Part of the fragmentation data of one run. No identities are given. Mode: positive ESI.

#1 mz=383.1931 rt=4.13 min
> 30 % at m/z 268.0959.
10–30 % at m/z 296.0898 269.1002 244.1273 227.1015.
≤ 10 % at m/z 331.2195 297.0955 147.0766 144.1078 140.0734.

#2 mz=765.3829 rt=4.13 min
> 30 % at m/z 296.0921 268.0957 244.1297.
10–30 % at m/z 409.1747 297.0942 245.1326 147.0787.
≤ 10 % at m/z 410.1769 357.2072 269.0988.

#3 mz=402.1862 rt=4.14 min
> 30 % at m/z 299.1635 253.1568 241.0975.
10–30 % at m/z 300.1669 242.0986 163.0532 147.0822 146.0654.
≤ 10 % at m/z 238.1335 145.0650.

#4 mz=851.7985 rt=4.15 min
> 30 % at m/z 644.0141 483.2888 370.2122 355.2335 282.1776 253.1176 242.1491 182.0817 136.0774.
10–30 % at m/z 211.1412.

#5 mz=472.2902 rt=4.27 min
> 30 % at m/z 371.2178 258.1707 216.1229 202.1086.
10–30 % at m/z 331.1833 324.2165 162.0760 159.0693 145.0489 123.1200.

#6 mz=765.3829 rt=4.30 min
> 30 % at m/z 390.1644 277.0833 263.1387 249.0850.
10–30 % at m/z 278.0845 264.1382 166.0484.
≤ 10 % at m/z 503.2488 345.1440 250.0943.

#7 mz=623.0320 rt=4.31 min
> 30 % at m/z 623.0320 558.0169 540.0056 477.9885.
10–30 % at m/z 475.9930 455.9858 415.9704 413.9764 393.9700 331.9529.

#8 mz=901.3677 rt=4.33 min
> 30 % at m/z 901.3726.
≤ 10 % at m/z 780.1671 622.0178 581.2448 357.1705 277.1773 276.1671 184.0731 129.0485 105.0134.

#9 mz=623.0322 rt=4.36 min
> 30 % at m/z 623.0317 558.0157 540.0057 477.9883.
10–30 % at m/z 541.0073 475.9925 455.9864 415.9712 413.9752 393.9684.

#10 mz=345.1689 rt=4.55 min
> 30 % at m/z 217.0858.
10–30 % at m/z 299.1680 253.1536 243.1044 229.0849 218.0898 177.0574 157.1019.
≤ 10 % at m/z 155.0906 143.0878.

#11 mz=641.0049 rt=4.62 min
> 30 % at m/z 602.0278.
10–30 % at m/z 641.0134 603.0390 597.9529 420.2361 378.7267 292.1272 267.0941.
≤ 10 % at m/z 337.1828 162.1304.

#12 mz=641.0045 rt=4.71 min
> 30 % at m/z 602.0269.
10–30 % at m/z 639.0656 444.2244 416.2565 392.1888 390.2716 326.0867 274.1512 217.0676 216.1207.

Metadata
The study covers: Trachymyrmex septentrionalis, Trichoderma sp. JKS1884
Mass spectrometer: maXis
Material: fungus garden
Treatment: PBS control
Time: day 4
Extract: dichloromethane:methanol 2:1
Data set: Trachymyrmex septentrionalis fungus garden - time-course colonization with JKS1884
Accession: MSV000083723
